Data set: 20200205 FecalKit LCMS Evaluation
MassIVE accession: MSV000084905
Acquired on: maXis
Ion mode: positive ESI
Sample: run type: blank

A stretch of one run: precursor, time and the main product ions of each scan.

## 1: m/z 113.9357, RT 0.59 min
|| ProductMz || Intensity ||
|| 113.937 || 999 ||
|| 103.981 || 118 ||
|| 102.982 || 96 ||

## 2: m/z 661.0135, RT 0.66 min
|| ProductMz || Intensity ||
|| 641.372 || 703 ||
|| 622.011 || 999 ||
|| 616.705 || 629 ||
|| 603.020 || 610 ||
|| 602.059 || 610 ||
|| 595.137 || 796 ||
|| 588.955 || 592 ||
|| 519.304 || 721 ||
|| 463.926 || 592 ||
|| 405.482 || 647 ||
|| 286.787 || 684 ||
|| 234.883 || 629 ||
|| 143.007 || 610 ||
|| 115.008 || 666 ||

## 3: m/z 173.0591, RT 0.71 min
|| ProductMz || Intensity ||
|| 173.058 || 551 ||
|| 161.984 || 130 ||
|| 149.990 || 597 ||
|| 149.916 || 228 ||
|| 132.885 || 94 ||
|| 131.978 || 999 ||
|| 131.905 || 212 ||
|| 127.963 || 92 ||
|| 125.958 || 107 ||
|| 121.995 || 109 ||
|| 118.034 || 119 ||
|| 112.965 || 117 ||
|| 84.930 || 193 ||
|| 80.962 || 88 ||

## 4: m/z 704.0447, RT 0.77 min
|| ProductMz || Intensity ||
|| 662.033 || 74 ||
|| 645.014 || 183 ||
|| 644.010 || 999 ||
|| 641.250 || 69 ||
|| 639.358 || 65 ||
|| 623.024 || 59 ||
|| 622.019 || 61 ||
|| 611.116 || 63 ||
|| 594.667 || 57 ||
|| 572.341 || 71 ||
|| 400.842 || 57 ||
|| 387.912 || 65 ||
|| 352.971 || 72 ||
|| 271.915 || 63 ||

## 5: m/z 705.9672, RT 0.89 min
|| ProductMz || Intensity ||
|| 648.959 || 47 ||
|| 645.964 || 45 ||
|| 645.009 || 226 ||
|| 644.008 || 999 ||
|| 640.833 || 47 ||
|| 622.029 || 104 ||
|| 602.016 || 73 ||
|| 599.862 || 52 ||
|| 540.009 || 40 ||
|| 530.710 || 41 ||
|| 407.113 || 42 ||
|| 349.768 || 39 ||
|| 254.911 || 47 ||
|| 232.903 || 41 ||

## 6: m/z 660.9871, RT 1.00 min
|| ProductMz || Intensity ||
|| 641.001 || 877 ||
|| 564.761 || 828 ||
|| 560.826 || 804 ||
|| 558.342 || 780 ||
|| 532.040 || 877 ||
|| 529.033 || 755 ||
|| 527.024 || 804 ||
|| 522.796 || 755 ||
|| 515.356 || 828 ||
|| 512.712 || 731 ||
|| 427.940 || 804 ||
|| 375.293 || 755 ||
|| 82.991 || 999 ||
|| 81.997 || 974 ||

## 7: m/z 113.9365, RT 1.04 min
|| ProductMz || Intensity ||
|| 113.935 || 999 ||
|| 100.916 || 83 ||
|| 90.918 || 395 ||

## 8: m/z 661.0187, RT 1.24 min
|| ProductMz || Intensity ||
|| 641.023 || 622 ||
|| 622.059 || 999 ||
|| 622.034 || 843 ||
|| 565.084 || 733 ||
|| 555.571 || 755 ||
|| 540.928 || 910 ||
|| 515.531 || 888 ||
|| 469.499 || 799 ||
|| 418.369 || 688 ||
|| 355.148 || 622 ||
|| 352.845 || 710 ||
|| 212.897 || 710 ||
|| 185.928 || 644 ||
|| 80.917 || 733 ||

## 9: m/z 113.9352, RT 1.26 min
|| ProductMz || Intensity ||
|| 113.935 || 999 ||
|| 100.915 || 243 ||
|| 82.950 || 57 ||

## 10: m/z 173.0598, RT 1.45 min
|| ProductMz || Intensity ||
|| 173.058 || 999 ||
|| 155.971 || 121 ||
|| 149.989 || 826 ||
|| 148.955 || 147 ||
|| 133.902 || 165 ||
|| 131.978 || 618 ||
|| 129.932 || 115 ||
|| 125.961 || 318 ||
|| 116.902 || 107 ||
|| 114.921 || 113 ||
|| 92.920 || 104 ||
|| 87.984 || 214 ||
|| 84.929 || 713 ||
|| 83.899 || 130 ||

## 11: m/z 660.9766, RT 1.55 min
|| ProductMz || Intensity ||
|| 622.063 || 568 ||
|| 622.010 || 430 ||
|| 610.394 || 775 ||
|| 595.833 || 482 ||
|| 540.947 || 551 ||
|| 514.483 || 999 ||
|| 501.168 || 517 ||
|| 487.727 || 585 ||
|| 481.885 || 517 ||
|| 405.017 || 551 ||
|| 381.062 || 740 ||
|| 289.926 || 448 ||
|| 232.904 || 482 ||
|| 226.944 || 620 ||

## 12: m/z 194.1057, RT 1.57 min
|| ProductMz || Intensity ||
|| 170.949 || 262 ||
|| 169.980 || 333 ||
|| 164.958 || 285 ||
|| 154.912 || 317 ||
|| 154.071 || 270 ||
|| 153.930 || 380 ||
|| 153.880 || 285 ||
|| 152.938 || 801 ||
|| 148.923 || 277 ||
|| 146.917 || 333 ||
|| 135.019 || 999 ||
|| 134.862 || 309 ||
|| 118.953 || 262 ||
|| 90.950 || 475 ||

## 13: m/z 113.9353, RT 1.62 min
|| ProductMz || Intensity ||
|| 113.936 || 999 ||
|| 100.914 || 343 ||
|| 90.916 || 320 ||

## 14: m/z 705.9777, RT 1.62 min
|| ProductMz || Intensity ||
|| 705.985 || 118 ||
|| 673.654 || 54 ||
|| 646.704 || 54 ||
|| 646.007 || 81 ||
|| 645.008 || 309 ||
|| 644.008 || 999 ||
|| 602.022 || 148 ||
|| 582.725 || 53 ||
|| 493.784 || 56 ||
|| 458.903 || 66 ||
|| 385.740 || 50 ||
|| 379.947 || 51 ||
|| 316.933 || 65 ||
|| 234.934 || 53 ||

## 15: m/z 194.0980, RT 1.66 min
|| ProductMz || Intensity ||
|| 194.099 || 999 ||
|| 176.989 || 84 ||
|| 170.952 || 99 ||
|| 165.964 || 124 ||
|| 152.939 || 86 ||
|| 149.971 || 101 ||
|| 146.950 || 84 ||
|| 136.021 || 164 ||
|| 135.019 || 643 ||
|| 131.029 || 88 ||
|| 121.947 || 97 ||
|| 109.935 || 109 ||
|| 84.996 || 88 ||
|| 82.911 || 93 ||

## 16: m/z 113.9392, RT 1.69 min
|| ProductMz || Intensity ||
|| 113.936 || 999 ||
|| 100.912 || 196 ||
|| 95.977 || 53 ||

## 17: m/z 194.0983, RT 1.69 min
|| ProductMz || Intensity ||
|| 194.098 || 999 ||
|| 191.925 || 46 ||
|| 176.989 || 74 ||
|| 173.019 || 90 ||
|| 167.980 || 74 ||
|| 154.937 || 164 ||
|| 152.055 || 79 ||
|| 143.998 || 97 ||
|| 136.019 || 176 ||
|| 135.018 || 303 ||
|| 134.922 || 102 ||
|| 89.027 || 67 ||
|| 84.927 || 81 ||
|| 76.895 || 76 ||

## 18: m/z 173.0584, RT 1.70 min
|| ProductMz || Intensity ||
|| 173.058 || 237 ||
|| 149.991 || 356 ||
|| 148.958 || 63 ||
|| 144.132 || 60 ||
|| 137.075 || 86 ||
|| 137.004 || 47 ||
|| 131.979 || 999 ||
|| 130.905 || 61 ||
|| 125.959 || 47 ||
|| 122.009 || 76 ||
|| 115.999 || 69 ||
|| 113.032 || 67 ||
|| 87.976 || 61 ||
|| 84.927 || 170 ||

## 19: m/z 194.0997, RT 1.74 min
|| ProductMz || Intensity ||
|| 194.099 || 999 ||
|| 176.997 || 118 ||
|| 173.024 || 77 ||
|| 170.922 || 50 ||
|| 164.962 || 66 ||
|| 158.943 || 110 ||
|| 152.938 || 68 ||
|| 148.988 || 61 ||
|| 146.949 || 53 ||
|| 136.016 || 57 ||
|| 135.018 || 256 ||
|| 134.903 || 41 ||
|| 130.979 || 55 ||
|| 112.961 || 57 ||

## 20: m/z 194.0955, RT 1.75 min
|| ProductMz || Intensity ||
|| 194.098 || 999 ||
|| 175.951 || 80 ||
|| 174.038 || 92 ||
|| 170.084 || 82 ||
|| 159.091 || 76 ||
|| 153.930 || 86 ||
|| 152.948 || 116 ||
|| 151.929 || 72 ||
|| 149.070 || 74 ||
|| 147.983 || 94 ||
|| 140.935 || 69 ||
|| 135.019 || 306 ||
|| 126.975 || 88 ||
|| 89.030 || 74 ||

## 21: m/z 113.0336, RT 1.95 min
|| ProductMz || Intensity ||
|| 113.031 || 319 ||
|| 98.989 || 457 ||
|| 90.921 || 606 ||
|| 88.970 || 999 ||

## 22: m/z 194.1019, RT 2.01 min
|| ProductMz || Intensity ||
|| 194.100 || 999 ||
|| 177.106 || 49 ||
|| 164.958 || 93 ||
|| 160.968 || 65 ||
|| 155.022 || 86 ||
|| 148.966 || 93 ||
|| 146.949 || 49 ||
|| 144.049 || 58 ||
|| 140.917 || 65 ||
|| 137.023 || 60 ||
|| 135.022 || 220 ||
|| 134.916 || 67 ||
|| 120.025 || 93 ||
|| 98.956 || 60 ||

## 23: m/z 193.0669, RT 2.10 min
|| ProductMz || Intensity ||
|| 178.966 || 330 ||
|| 170.955 || 510 ||
|| 168.966 || 383 ||
|| 152.924 || 829 ||
|| 146.947 || 308 ||
|| 136.990 || 319 ||
|| 136.945 || 383 ||
|| 136.899 || 340 ||
|| 136.021 || 330 ||
|| 135.020 || 446 ||
|| 134.946 || 393 ||
|| 109.922 || 468 ||
|| 107.021 || 999 ||
|| 87.012 || 340 ||

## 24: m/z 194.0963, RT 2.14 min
|| ProductMz || Intensity ||
|| 194.099 || 999 ||
|| 185.987 || 93 ||
|| 179.989 || 61 ||
|| 178.962 || 107 ||
|| 170.949 || 82 ||
|| 164.970 || 191 ||
|| 141.016 || 84 ||
|| 135.924 || 84 ||
|| 135.020 || 411 ||
|| 130.978 || 138 ||
|| 124.944 || 70 ||
|| 99.955 || 86 ||
|| 95.056 || 93 ||
|| 89.031 || 112 ||

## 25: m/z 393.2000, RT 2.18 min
|| ProductMz || Intensity ||
|| 393.204 || 999 ||
|| 391.269 || 295 ||
|| 381.252 || 118 ||
|| 377.942 || 191 ||
|| 370.880 || 128 ||
|| 360.010 || 135 ||
|| 357.349 || 121 ||
|| 355.023 || 121 ||
|| 340.005 || 160 ||
|| 333.868 || 142 ||
|| 318.079 || 163 ||
|| 312.939 || 121 ||
|| 298.974 || 139 ||
|| 291.916 || 201 ||

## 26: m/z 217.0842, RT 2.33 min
|| ProductMz || Intensity ||
|| 215.071 || 385 ||
|| 197.941 || 542 ||
|| 194.996 || 469 ||
|| 191.920 || 397 ||
|| 189.007 || 517 ||
|| 180.058 || 553 ||
|| 176.990 || 794 ||
|| 176.914 || 385 ||
|| 170.105 || 505 ||
|| 168.977 || 469 ||
|| 143.973 || 397 ||
|| 125.961 || 999 ||
|| 85.932 || 385 ||
|| 81.038 || 445 ||

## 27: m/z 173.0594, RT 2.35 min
|| ProductMz || Intensity ||
|| 173.062 || 204 ||
|| 170.982 || 111 ||
|| 156.941 || 92 ||
|| 149.991 || 421 ||
|| 133.902 || 148 ||
|| 131.978 || 999 ||
|| 131.905 || 321 ||
|| 126.073 || 95 ||
|| 125.959 || 76 ||
|| 121.991 || 116 ||
|| 118.960 || 106 ||
|| 103.978 || 90 ||
|| 85.939 || 102 ||
|| 84.929 || 326 ||

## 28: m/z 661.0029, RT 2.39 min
|| ProductMz || Intensity ||
|| 636.026 || 999 ||
|| 622.036 || 842 ||
|| 603.051 || 940 ||
|| 595.841 || 862 ||
|| 582.429 || 764 ||
|| 568.986 || 803 ||
|| 556.773 || 685 ||
|| 459.836 || 744 ||
|| 444.124 || 803 ||
|| 284.873 || 705 ||
|| 275.035 || 823 ||
|| 273.025 || 666 ||
|| 253.152 || 685 ||
|| 229.912 || 999 ||

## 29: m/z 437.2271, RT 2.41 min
|| ProductMz || Intensity ||
|| 437.230 || 999 ||
|| 435.511 || 158 ||
|| 432.845 || 137 ||
|| 406.976 || 130 ||
|| 406.924 || 137 ||
|| 353.237 || 127 ||
|| 318.910 || 206 ||
|| 297.759 || 134 ||
|| 265.092 || 172 ||
|| 259.799 || 141 ||
|| 258.820 || 155 ||
|| 246.869 || 124 ||
|| 211.040 || 182 ||
|| 205.019 || 151 ||

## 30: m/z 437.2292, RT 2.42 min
|| ProductMz || Intensity ||
|| 437.232 || 999 ||
|| 425.042 || 79 ||
|| 417.851 || 105 ||
|| 407.097 || 114 ||
|| 370.965 || 90 ||
|| 369.989 || 85 ||
|| 357.885 || 107 ||
|| 350.048 || 90 ||
|| 337.882 || 81 ||
|| 278.832 || 103 ||
|| 271.137 || 83 ||
|| 227.848 || 77 ||
|| 97.994 || 90 ||
|| 84.928 || 81 ||

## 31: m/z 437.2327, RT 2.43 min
|| ProductMz || Intensity ||
|| 409.809 || 792 ||
|| 401.401 || 947 ||
|| 383.956 || 637 ||
|| 365.965 || 654 ||
|| 348.091 || 999 ||
|| 308.813 || 671 ||
|| 263.824 || 620 ||
|| 237.935 || 637 ||
|| 208.915 || 706 ||
|| 206.810 || 637 ||
|| 192.844 || 826 ||
|| 156.870 || 792 ||
|| 151.052 || 947 ||
|| 139.068 || 861 ||

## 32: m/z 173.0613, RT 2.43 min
|| ProductMz || Intensity ||
|| 173.060 || 407 ||
|| 159.959 || 102 ||
|| 155.044 || 90 ||
|| 149.990 || 999 ||
|| 148.993 || 155 ||
|| 146.988 || 90 ||
|| 143.973 || 162 ||
|| 141.946 || 100 ||
|| 132.865 || 82 ||
|| 131.977 || 739 ||
|| 131.912 || 137 ||
|| 130.980 || 107 ||
|| 120.032 || 127 ||
|| 87.982 || 107 ||

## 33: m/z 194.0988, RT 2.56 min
|| ProductMz || Intensity ||
|| 194.100 || 999 ||
|| 183.822 || 58 ||
|| 182.955 || 96 ||
|| 175.051 || 63 ||
|| 161.049 || 109 ||
|| 159.033 || 53 ||
|| 153.934 || 75 ||
|| 135.019 || 326 ||
|| 130.964 || 60 ||
|| 114.942 || 65 ||
|| 107.025 || 188 ||
|| 99.957 || 60 ||
|| 89.027 || 77 ||
|| 84.927 || 63 ||

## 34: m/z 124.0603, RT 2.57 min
|| ProductMz || Intensity ||
|| 124.059 || 999 ||
|| 113.938 || 234 ||
|| 105.975 || 64 ||
|| 104.002 || 113 ||
|| 99.920 || 177 ||
|| 96.968 || 48 ||

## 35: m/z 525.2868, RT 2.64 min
|| ProductMz || Intensity ||
|| 525.285 || 999 ||
|| 490.453 || 108 ||
|| 479.404 || 104 ||
|| 477.775 || 94 ||
|| 460.125 || 98 ||
|| 426.787 || 112 ||
|| 392.102 || 96 ||
|| 367.870 || 90 ||
|| 366.935 || 94 ||
|| 319.050 || 112 ||
|| 303.874 || 108 ||
|| 302.989 || 92 ||
|| 283.822 || 108 ||
|| 172.851 || 94 ||

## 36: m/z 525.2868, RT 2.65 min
|| ProductMz || Intensity ||
|| 525.286 || 999 ||
|| 481.256 || 43 ||
|| 462.534 || 57 ||
|| 459.882 || 46 ||
|| 450.406 || 52 ||
|| 448.815 || 49 ||
|| 427.950 || 53 ||
|| 418.385 || 45 ||
|| 377.987 || 52 ||
|| 348.860 || 50 ||
|| 328.791 || 42 ||
|| 324.834 || 49 ||
|| 171.008 || 45 ||
|| 130.912 || 43 ||

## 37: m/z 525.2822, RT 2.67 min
|| ProductMz || Intensity ||
|| 525.284 || 999 ||
|| 477.516 || 96 ||
|| 454.368 || 99 ||
|| 442.818 || 116 ||
|| 426.828 || 113 ||
|| 400.782 || 107 ||
|| 387.026 || 93 ||
|| 386.794 || 127 ||
|| 329.168 || 124 ||
|| 314.947 || 96 ||
|| 274.799 || 96 ||
|| 255.026 || 113 ||
|| 213.179 || 110 ||
|| 211.012 || 138 ||

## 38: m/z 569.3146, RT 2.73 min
|| ProductMz || Intensity ||
|| 569.309 || 999 ||
|| 526.174 || 99 ||
|| 522.413 || 130 ||
|| 501.001 || 91 ||
|| 495.382 || 102 ||
|| 456.960 || 128 ||
|| 437.999 || 115 ||
|| 437.843 || 115 ||
|| 392.912 || 89 ||
|| 384.357 || 91 ||
|| 372.962 || 99 ||
|| 335.290 || 115 ||
|| 197.110 || 97 ||
|| 100.923 || 86 ||

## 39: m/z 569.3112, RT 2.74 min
|| ProductMz || Intensity ||
|| 569.313 || 999 ||
|| 527.855 || 80 ||
|| 522.818 || 85 ||
|| 514.120 || 73 ||
|| 507.248 || 78 ||
|| 412.840 || 78 ||
|| 408.795 || 90 ||
|| 384.291 || 75 ||
|| 342.895 || 75 ||
|| 329.214 || 101 ||
|| 291.265 || 75 ||
|| 276.836 || 96 ||
|| 257.843 || 85 ||
|| 251.052 || 89 ||

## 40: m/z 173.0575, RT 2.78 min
|| ProductMz || Intensity ||
|| 173.056 || 402 ||
|| 150.994 || 74 ||
|| 149.991 || 398 ||
|| 132.866 || 113 ||
|| 132.062 || 30 ||
|| 131.978 || 999 ||
|| 131.907 || 375 ||
|| 130.865 || 47 ||
|| 121.993 || 126 ||
|| 113.926 || 86 ||
|| 90.948 || 72 ||
|| 90.874 || 56 ||
|| 84.930 || 77 ||

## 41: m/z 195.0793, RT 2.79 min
|| ProductMz || Intensity ||
|| 178.975 || 168 ||
|| 172.991 || 211 ||
|| 167.015 || 187 ||
|| 158.946 || 168 ||
|| 154.918 || 205 ||
|| 152.935 || 319 ||
|| 141.953 || 235 ||
|| 135.018 || 999 ||
|| 131.903 || 205 ||
|| 120.957 || 283 ||
|| 112.903 || 241 ||
|| 109.923 || 187 ||
|| 108.934 || 265 ||
|| 89.027 || 247 ||

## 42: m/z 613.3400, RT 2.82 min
|| ProductMz || Intensity ||
|| 613.341 || 999 ||
|| 576.950 || 71 ||
|| 568.169 || 76 ||
|| 505.361 || 64 ||
|| 458.805 || 79 ||
|| 451.985 || 66 ||
|| 444.768 || 67 ||
|| 352.114 || 76 ||
|| 310.778 || 98 ||
|| 279.867 || 67 ||
|| 268.958 || 77 ||
|| 254.888 || 79 ||
|| 232.945 || 76 ||
|| 207.044 || 76 ||

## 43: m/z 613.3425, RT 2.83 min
|| ProductMz || Intensity ||
|| 613.341 || 999 ||
|| 611.343 || 94 ||
|| 595.215 || 100 ||
|| 540.124 || 123 ||
|| 538.873 || 97 ||
|| 525.461 || 120 ||
|| 523.825 || 97 ||
|| 514.870 || 100 ||
|| 503.572 || 111 ||
|| 501.355 || 117 ||
|| 471.018 || 97 ||
|| 459.910 || 117 ||
|| 298.774 || 146 ||
|| 298.090 || 100 ||

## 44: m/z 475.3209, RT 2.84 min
|| ProductMz || Intensity ||
|| 475.318 || 999 ||
|| 454.873 || 125 ||
|| 428.878 || 138 ||
|| 421.263 || 155 ||
|| 391.859 || 122 ||
|| 389.182 || 130 ||
|| 361.907 || 144 ||
|| 355.904 || 141 ||
|| 319.777 || 106 ||
|| 267.866 || 111 ||
|| 250.845 || 114 ||
|| 250.065 || 122 ||
|| 220.914 || 106 ||
|| 186.904 || 119 ||

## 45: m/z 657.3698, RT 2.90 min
|| ProductMz || Intensity ||
|| 657.365 || 999 ||
|| 637.776 || 179 ||
|| 634.586 || 198 ||
|| 613.970 || 174 ||
|| 591.844 || 207 ||
|| 591.012 || 174 ||
|| 551.842 || 189 ||
|| 546.440 || 212 ||
|| 532.401 || 174 ||
|| 515.001 || 165 ||
|| 488.860 || 217 ||
|| 483.899 || 174 ||
|| 288.821 || 316 ||
|| 240.825 || 217 ||

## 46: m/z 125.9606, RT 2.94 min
|| ProductMz || Intensity ||
|| 103.956 || 61 ||
|| 102.944 || 61 ||
|| 85.930 || 44 ||
|| 84.929 || 999 ||

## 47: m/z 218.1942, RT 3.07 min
|| ProductMz || Intensity ||
|| 218.193 || 999 ||
|| 199.002 || 110 ||
|| 194.995 || 128 ||
|| 194.949 || 116 ||
|| 193.978 || 152 ||
|| 178.999 || 122 ||
|| 176.988 || 364 ||
|| 176.041 || 125 ||
|| 168.090 || 194 ||
|| 161.992 || 116 ||
|| 154.949 || 164 ||
|| 148.991 || 113 ||
|| 147.957 || 107 ||
|| 143.046 || 161 ||

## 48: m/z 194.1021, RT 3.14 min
|| ProductMz || Intensity ||
|| 174.070 || 714 ||
|| 152.911 || 556 ||
|| 149.071 || 699 ||
|| 148.982 || 628 ||
|| 148.965 || 514 ||
|| 137.071 || 542 ||
|| 136.025 || 628 ||
|| 135.020 || 642 ||
|| 133.904 || 457 ||
|| 130.972 || 485 ||
|| 129.022 || 485 ||
|| 121.031 || 685 ||
|| 99.959 || 999 ||
|| 89.030 || 528 ||

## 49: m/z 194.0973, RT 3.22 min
|| ProductMz || Intensity ||
|| 194.095 || 999 ||
|| 185.918 || 80 ||
|| 183.011 || 102 ||
|| 153.983 || 90 ||
|| 151.923 || 86 ||
|| 151.028 || 112 ||
|| 148.992 || 63 ||
|| 135.020 || 149 ||
|| 130.025 || 86 ||
|| 125.937 || 67 ||
|| 116.936 || 69 ||
|| 116.904 || 61 ||
|| 99.958 || 69 ||
|| 98.957 || 67 ||

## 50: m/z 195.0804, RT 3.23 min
|| ProductMz || Intensity ||
|| 175.020 || 142 ||
|| 171.935 || 152 ||
|| 170.083 || 142 ||
|| 167.975 || 123 ||
|| 155.985 || 116 ||
|| 152.924 || 155 ||
|| 150.969 || 217 ||
|| 136.024 || 155 ||
|| 135.980 || 120 ||
|| 135.019 || 999 ||
|| 133.060 || 126 ||
|| 126.099 || 123 ||
|| 114.918 || 123 ||
|| 84.929 || 304 ||

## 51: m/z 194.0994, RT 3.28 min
|| ProductMz || Intensity ||
|| 194.099 || 999 ||
|| 181.962 || 53 ||
|| 176.985 || 83 ||
|| 164.033 || 65 ||
|| 157.008 || 56 ||
|| 152.941 || 60 ||
|| 148.989 || 58 ||
|| 141.002 || 66 ||
|| 139.978 || 59 ||
|| 135.019 || 306 ||
|| 134.916 || 63 ||
|| 125.970 || 52 ||
|| 123.933 || 62 ||
|| 99.957 || 86 ||

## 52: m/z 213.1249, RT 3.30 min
|| ProductMz || Intensity ||
|| 213.126 || 999 ||
|| 193.105 || 86 ||
|| 185.009 || 86 ||
|| 182.000 || 97 ||
|| 180.054 || 101 ||
|| 158.905 || 113 ||
|| 145.934 || 97 ||
|| 143.968 || 160 ||
|| 131.905 || 214 ||
|| 125.961 || 308 ||
|| 125.066 || 82 ||
|| 112.938 || 82 ||
|| 84.927 || 97 ||
|| 84.911 || 78 ||

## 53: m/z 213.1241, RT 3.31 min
|| ProductMz || Intensity ||
|| 213.123 || 996 ||
|| 195.115 || 141 ||
|| 182.062 || 131 ||
|| 180.069 || 128 ||
|| 171.010 || 128 ||
|| 153.071 || 160 ||
|| 149.916 || 334 ||
|| 147.024 || 144 ||
|| 145.021 || 242 ||
|| 143.973 || 380 ||
|| 125.959 || 449 ||
|| 114.939 || 180 ||
|| 85.934 || 138 ||
|| 84.928 || 999 ||

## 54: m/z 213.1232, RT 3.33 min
|| ProductMz || Intensity ||
|| 213.124 || 999 ||
|| 195.114 || 93 ||
|| 189.936 || 95 ||
|| 180.085 || 115 ||
|| 166.990 || 93 ||
|| 166.956 || 93 ||
|| 153.013 || 85 ||
|| 147.967 || 83 ||
|| 145.020 || 119 ||
|| 143.971 || 346 ||
|| 127.012 || 101 ||
|| 125.959 || 431 ||
|| 88.924 || 95 ||
|| 84.927 || 161 ||

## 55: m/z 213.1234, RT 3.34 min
|| ProductMz || Intensity ||
|| 213.123 || 999 ||
|| 196.117 || 94 ||
|| 192.971 || 88 ||
|| 154.887 || 86 ||
|| 147.966 || 84 ||
|| 145.017 || 76 ||
|| 143.977 || 149 ||
|| 138.942 || 260 ||
|| 129.026 || 78 ||
|| 125.960 || 182 ||
|| 111.009 || 90 ||
|| 99.959 || 84 ||
|| 95.055 || 82 ||
|| 84.928 || 348 ||

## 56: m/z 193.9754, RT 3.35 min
|| ProductMz || Intensity ||
|| 184.932 || 140 ||
|| 180.948 || 140 ||
|| 173.039 || 279 ||
|| 170.987 || 190 ||
|| 170.051 || 234 ||
|| 169.941 || 223 ||
|| 163.003 || 184 ||
|| 151.913 || 173 ||
|| 136.911 || 162 ||
|| 136.023 || 279 ||
|| 135.018 || 999 ||
|| 89.027 || 162 ||
|| 84.930 || 134 ||
|| 82.902 || 151 ||

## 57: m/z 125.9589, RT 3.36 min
|| ProductMz || Intensity ||
|| 125.960 || 105 ||
|| 115.003 || 40 ||
|| 102.942 || 103 ||
|| 101.956 || 23 ||
|| 84.928 || 999 ||
|| 84.034 || 24 ||
|| 82.035 || 21 ||
|| 80.977 || 25 ||

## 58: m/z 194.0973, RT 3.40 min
|| ProductMz || Intensity ||
|| 194.098 || 999 ||
|| 184.049 || 76 ||
|| 178.970 || 86 ||
|| 177.091 || 71 ||
|| 175.898 || 81 ||
|| 170.954 || 120 ||
|| 159.094 || 66 ||
|| 150.843 || 64 ||
|| 148.987 || 66 ||
|| 143.928 || 71 ||
|| 135.018 || 370 ||
|| 111.017 || 69 ||
|| 109.929 || 69 ||
|| 84.928 || 67 ||

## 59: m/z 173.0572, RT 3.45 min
|| ProductMz || Intensity ||
|| 173.057 || 742 ||
|| 152.977 || 111 ||
|| 149.991 || 980 ||
|| 149.919 || 306 ||
|| 133.901 || 125 ||
|| 131.978 || 999 ||
|| 131.905 || 217 ||
|| 130.909 || 186 ||
|| 125.960 || 198 ||
|| 121.014 || 99 ||
|| 108.958 || 141 ||
|| 103.978 || 273 ||
|| 87.982 || 434 ||
|| 84.930 || 252 ||

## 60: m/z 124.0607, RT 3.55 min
|| ProductMz || Intensity ||
|| 124.062 || 999 ||
|| 115.935 || 68 ||
|| 84.933 || 88 ||
|| 78.002 || 88 ||

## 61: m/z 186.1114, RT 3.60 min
|| ProductMz || Intensity ||
|| 186.114 || 148 ||
|| 181.108 || 321 ||
|| 176.056 || 251 ||
|| 165.038 || 133 ||
|| 163.918 || 297 ||
|| 163.093 || 999 ||
|| 163.047 || 151 ||
|| 145.081 || 375 ||
|| 144.973 || 306 ||
|| 127.069 || 384 ||
|| 124.974 || 151 ||
|| 108.931 || 127 ||
|| 99.034 || 124 ||
|| 97.961 || 124 ||

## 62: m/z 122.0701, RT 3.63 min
|| ProductMz || Intensity ||
|| 122.070 || 999 ||
|| 119.003 || 77 ||
|| 113.938 || 283 ||
|| 109.914 || 62 ||
|| 106.982 || 77 ||
|| 99.918 || 140 ||
|| 90.916 || 67 ||

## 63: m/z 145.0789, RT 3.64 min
|| ProductMz || Intensity ||
|| 131.939 || 70 ||
|| 121.992 || 999 ||
|| 118.969 || 115 ||
|| 112.038 || 123 ||
|| 106.006 || 55 ||
|| 105.977 || 143 ||
|| 104.977 || 85 ||
|| 103.980 || 688 ||
|| 90.958 || 98 ||
|| 83.054 || 120 ||

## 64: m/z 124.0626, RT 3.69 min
|| ProductMz || Intensity ||
|| 124.060 || 999 ||
|| 121.992 || 28 ||
|| 116.944 || 19 ||
|| 113.935 || 24 ||
|| 109.914 || 20 ||
|| 98.991 || 33 ||
|| 98.936 || 31 ||
|| 98.911 || 21 ||
|| 95.059 || 31 ||
|| 90.952 || 28 ||
|| 90.924 || 28 ||
|| 84.930 || 24 ||
|| 83.026 || 38 ||

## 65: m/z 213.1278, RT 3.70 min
|| ProductMz || Intensity ||
|| 213.130 || 419 ||
|| 197.986 || 154 ||
|| 195.128 || 142 ||
|| 193.064 || 139 ||
|| 171.982 || 148 ||
|| 167.915 || 133 ||
|| 147.973 || 130 ||
|| 143.996 || 123 ||
|| 143.973 || 247 ||
|| 132.905 || 139 ||
|| 131.906 || 182 ||
|| 125.959 || 999 ||
|| 91.030 || 142 ||
|| 84.929 || 413 ||

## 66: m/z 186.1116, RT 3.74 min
|| ProductMz || Intensity ||
|| 186.114 || 421 ||
|| 181.019 || 111 ||
|| 163.093 || 999 ||
|| 161.986 || 265 ||
|| 153.032 || 111 ||
|| 151.053 || 105 ||
|| 145.911 || 124 ||
|| 145.080 || 797 ||
|| 144.971 || 105 ||
|| 143.971 || 162 ||
|| 136.909 || 124 ||
|| 135.056 || 119 ||
|| 127.067 || 378 ||
|| 99.034 || 408 ||

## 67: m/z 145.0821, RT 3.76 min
|| ProductMz || Intensity ||
|| 131.937 || 149 ||
|| 130.978 || 52 ||
|| 121.992 || 295 ||
|| 121.932 || 79 ||
|| 117.909 || 67 ||
|| 105.971 || 47 ||
|| 103.981 || 999 ||
|| 102.939 || 104 ||
|| 99.942 || 57 ||
|| 90.958 || 94 ||

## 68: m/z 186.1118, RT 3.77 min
|| ProductMz || Intensity ||
|| 186.113 || 357 ||
|| 167.980 || 107 ||
|| 163.095 || 999 ||
|| 162.168 || 110 ||
|| 150.949 || 110 ||
|| 145.907 || 217 ||
|| 145.082 || 775 ||
|| 128.928 || 189 ||
|| 127.068 || 319 ||
|| 121.043 || 155 ||
|| 111.038 || 125 ||
|| 97.960 || 176 ||
|| 84.927 || 385 ||
|| 79.991 || 102 ||

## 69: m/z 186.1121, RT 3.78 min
|| ProductMz || Intensity ||
|| 186.112 || 150 ||
|| 181.108 || 81 ||
|| 179.969 || 59 ||
|| 167.014 || 84 ||
|| 163.093 || 999 ||
|| 145.912 || 63 ||
|| 145.080 || 614 ||
|| 144.969 || 93 ||
|| 143.972 || 107 ||
|| 143.916 || 59 ||
|| 130.974 || 85 ||
|| 127.069 || 181 ||
|| 99.032 || 184 ||
|| 97.962 || 66 ||

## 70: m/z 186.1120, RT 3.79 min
|| ProductMz || Intensity ||
|| 186.112 || 231 ||
|| 181.937 || 87 ||
|| 163.094 || 999 ||
|| 145.081 || 531 ||
|| 144.968 || 66 ||
|| 143.952 || 72 ||
|| 128.953 || 69 ||
|| 127.069 || 282 ||
|| 99.032 || 85 ||
|| 89.012 || 157 ||
|| 86.941 || 72 ||
|| 84.929 || 125 ||
|| 83.053 || 63 ||
|| 74.992 || 97 ||

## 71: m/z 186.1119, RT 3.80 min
|| ProductMz || Intensity ||
|| 181.967 || 92 ||
|| 181.104 || 335 ||
|| 164.094 || 117 ||
|| 163.918 || 205 ||
|| 163.092 || 999 ||
|| 145.081 || 649 ||
|| 144.965 || 141 ||
|| 141.936 || 98 ||
|| 127.071 || 670 ||
|| 102.009 || 94 ||
|| 99.036 || 196 ||
|| 93.006 || 88 ||
|| 84.930 || 186 ||
|| 74.995 || 169 ||

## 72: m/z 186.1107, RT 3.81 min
|| ProductMz || Intensity ||
|| 186.113 || 194 ||
|| 181.099 || 144 ||
|| 164.093 || 65 ||
|| 163.093 || 999 ||
|| 163.072 || 102 ||
|| 161.985 || 48 ||
|| 146.084 || 64 ||
|| 145.079 || 633 ||
|| 143.975 || 88 ||
|| 143.934 || 73 ||
|| 127.068 || 370 ||
|| 84.927 || 116 ||
|| 78.990 || 46 ||
|| 74.992 || 125 ||

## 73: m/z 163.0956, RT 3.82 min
|| ProductMz || Intensity ||
|| 163.096 || 407 ||
|| 160.049 || 255 ||
|| 149.040 || 315 ||
|| 146.038 || 206 ||
|| 142.040 || 239 ||
|| 141.038 || 201 ||
|| 140.035 || 999 ||
|| 137.031 || 662 ||
|| 131.026 || 239 ||
|| 128.947 || 250 ||
|| 122.027 || 228 ||
|| 110.012 || 217 ||
|| 101.067 || 228 ||
|| 79.968 || 228 ||

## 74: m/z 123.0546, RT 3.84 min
|| ProductMz || Intensity ||
|| 123.056 || 247 ||
|| 113.936 || 999 ||
|| 109.918 || 313 ||
|| 108.917 || 175 ||
|| 102.917 || 211 ||
|| 99.906 || 181 ||
|| 95.926 || 162 ||
|| 94.035 || 235 ||
|| 90.918 || 608 ||
|| 81.906 || 475 ||
|| 81.039 || 253 ||

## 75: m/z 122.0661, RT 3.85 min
|| ProductMz || Intensity ||
|| 119.028 || 156 ||
|| 115.916 || 136 ||
|| 113.937 || 999 ||
|| 113.907 || 76 ||
|| 109.915 || 261 ||
|| 99.920 || 674 ||
|| 97.983 || 213 ||
|| 90.916 || 181 ||
|| 81.892 || 116 ||
|| 80.948 || 140 ||

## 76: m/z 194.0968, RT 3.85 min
|| ProductMz || Intensity ||
|| 194.098 || 999 ||
|| 180.990 || 75 ||
|| 175.063 || 79 ||
|| 173.078 || 119 ||
|| 160.899 || 70 ||
|| 157.050 || 73 ||
|| 156.971 || 79 ||
|| 156.008 || 73 ||
|| 138.927 || 73 ||
|| 137.070 || 73 ||
|| 135.016 || 169 ||
|| 133.904 || 75 ||
|| 126.939 || 110 ||
|| 112.963 || 62 ||

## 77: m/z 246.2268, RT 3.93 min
|| ProductMz || Intensity ||
|| 246.228 || 999 ||
|| 228.215 || 69 ||
|| 227.041 || 50 ||
|| 208.896 || 68 ||
|| 208.019 || 68 ||
|| 192.926 || 66 ||
|| 171.996 || 110 ||
|| 148.064 || 75 ||
|| 138.982 || 69 ||
|| 124.062 || 252 ||
|| 122.957 || 66 ||
|| 106.059 || 47 ||
|| 102.943 || 54 ||
|| 101.032 || 58 ||

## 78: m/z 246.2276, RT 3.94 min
|| ProductMz || Intensity ||
|| 246.229 || 999 ||
|| 244.054 || 48 ||
|| 228.217 || 106 ||
|| 222.891 || 49 ||
|| 215.033 || 38 ||
|| 207.003 || 42 ||
|| 175.007 || 37 ||
|| 145.029 || 44 ||
|| 143.971 || 39 ||
|| 130.976 || 86 ||
|| 124.062 || 268 ||
|| 123.092 || 40 ||
|| 120.973 || 40 ||
|| 106.058 || 79 ||

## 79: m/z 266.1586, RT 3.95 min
|| ProductMz || Intensity ||
|| 266.158 || 999 ||
|| 252.000 || 86 ||
|| 247.049 || 79 ||
|| 227.943 || 64 ||
|| 225.963 || 70 ||
|| 224.067 || 86 ||
|| 216.952 || 75 ||
|| 211.043 || 66 ||
|| 196.881 || 55 ||
|| 175.127 || 110 ||
|| 168.976 || 62 ||
|| 152.866 || 106 ||
|| 148.907 || 84 ||
|| 113.968 || 81 ||

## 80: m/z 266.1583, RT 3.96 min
|| ProductMz || Intensity ||
|| 266.155 || 999 ||
|| 244.891 || 123 ||
|| 243.113 || 108 ||
|| 239.000 || 136 ||
|| 203.885 || 111 ||
|| 188.901 || 114 ||
|| 186.905 || 120 ||
|| 179.973 || 111 ||
|| 172.936 || 142 ||
|| 170.068 || 114 ||
|| 138.007 || 133 ||
|| 122.958 || 126 ||
|| 109.073 || 108 ||
|| 80.918 || 105 ||

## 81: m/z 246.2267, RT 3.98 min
|| ProductMz || Intensity ||
|| 246.228 || 999 ||
|| 225.126 || 19 ||
|| 222.989 || 18 ||
|| 218.067 || 23 ||
|| 209.997 || 21 ||
|| 189.031 || 19 ||
|| 187.012 || 18 ||
|| 185.989 || 17 ||
|| 176.994 || 19 ||
|| 158.990 || 29 ||
|| 138.981 || 17 ||
|| 124.059 || 105 ||
|| 106.060 || 29 ||
|| 106.046 || 19 ||

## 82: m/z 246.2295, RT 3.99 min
|| ProductMz || Intensity ||
|| 246.228 || 999 ||
|| 234.956 || 26 ||
|| 228.215 || 36 ||
|| 224.005 || 28 ||
|| 223.050 || 43 ||
|| 204.983 || 26 ||
|| 203.902 || 25 ||
|| 186.058 || 57 ||
|| 180.998 || 24 ||
|| 176.951 || 51 ||
|| 138.979 || 31 ||
|| 124.060 || 174 ||
|| 112.961 || 26 ||
|| 106.058 || 26 ||

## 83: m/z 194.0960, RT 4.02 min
|| ProductMz || Intensity ||
|| 194.096 || 999 ||
|| 189.021 || 68 ||
|| 172.937 || 72 ||
|| 170.949 || 72 ||
|| 160.042 || 116 ||
|| 154.036 || 83 ||
|| 147.981 || 96 ||
|| 142.002 || 92 ||
|| 135.121 || 75 ||
|| 133.987 || 83 ||
|| 133.945 || 77 ||
|| 130.977 || 156 ||
|| 121.940 || 68 ||
|| 97.961 || 75 ||

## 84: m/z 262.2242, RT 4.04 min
|| ProductMz || Intensity ||
|| 262.223 || 999 ||
|| 230.007 || 160 ||
|| 227.008 || 177 ||
|| 225.880 || 164 ||
|| 223.022 || 170 ||
|| 214.943 || 134 ||
|| 204.989 || 157 ||
|| 195.892 || 194 ||
|| 180.049 || 147 ||
|| 178.005 || 194 ||
|| 177.948 || 150 ||
|| 138.969 || 144 ||
|| 128.926 || 124 ||
|| 122.857 || 130 ||

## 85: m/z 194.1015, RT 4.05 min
|| ProductMz || Intensity ||
|| 194.100 || 999 ||
|| 187.007 || 71 ||
|| 177.102 || 86 ||
|| 164.984 || 52 ||
|| 151.089 || 61 ||
|| 139.088 || 78 ||
|| 136.898 || 57 ||
|| 135.020 || 241 ||
|| 130.974 || 61 ||
|| 112.970 || 71 ||
|| 109.045 || 46 ||
|| 99.965 || 65 ||
|| 84.926 || 71 ||
|| 84.012 || 59 ||

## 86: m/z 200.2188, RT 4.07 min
|| ProductMz || Intensity ||
|| 200.217 || 999 ||
|| 183.081 || 114 ||
|| 169.063 || 56 ||
|| 158.937 || 70 ||
|| 157.984 || 62 ||
|| 153.979 || 60 ||
|| 140.934 || 119 ||
|| 135.923 || 52 ||
|| 128.929 || 85 ||
|| 117.925 || 73 ||
|| 114.956 || 51 ||
|| 112.925 || 65 ||
|| 95.055 || 60 ||
|| 84.930 || 68 ||

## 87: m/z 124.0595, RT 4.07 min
|| ProductMz || Intensity ||
|| 124.061 || 999 ||
|| 113.938 || 246 ||
|| 103.979 || 54 ||
|| 101.020 || 76 ||
|| 90.915 || 51 ||
|| 84.927 || 41 ||
|| 80.017 || 59 ||

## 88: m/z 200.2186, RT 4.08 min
|| ProductMz || Intensity ||
|| 200.219 || 999 ||
|| 178.089 || 64 ||
|| 171.027 || 64 ||
|| 158.944 || 166 ||
|| 154.974 || 61 ||
|| 152.963 || 56 ||
|| 145.907 || 68 ||
|| 145.009 || 64 ||
|| 144.967 || 65 ||
|| 140.935 || 109 ||
|| 126.926 || 65 ||
|| 116.937 || 76 ||
|| 103.013 || 62 ||
|| 99.958 || 70 ||

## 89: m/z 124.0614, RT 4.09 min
|| ProductMz || Intensity ||
|| 124.062 || 999 ||
|| 120.954 || 38 ||
|| 119.950 || 28 ||
|| 115.919 || 54 ||
|| 113.934 || 23 ||
|| 100.917 || 50 ||
|| 84.932 || 67 ||

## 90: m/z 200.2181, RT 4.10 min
|| ProductMz || Intensity ||
|| 200.218 || 999 ||
|| 181.960 || 44 ||
|| 178.930 || 54 ||
|| 177.005 || 51 ||
|| 176.982 || 49 ||
|| 176.913 || 44 ||
|| 158.942 || 202 ||
|| 145.918 || 45 ||
|| 140.935 || 119 ||
|| 140.005 || 53 ||
|| 131.949 || 87 ||
|| 122.924 || 45 ||
|| 116.115 || 96 ||
|| 115.930 || 59 ||

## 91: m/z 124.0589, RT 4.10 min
|| ProductMz || Intensity ||
|| 124.061 || 999 ||
|| 113.937 || 63 ||
|| 105.976 || 36 ||
|| 84.950 || 39 ||
|| 84.928 || 111 ||
|| 80.015 || 36 ||
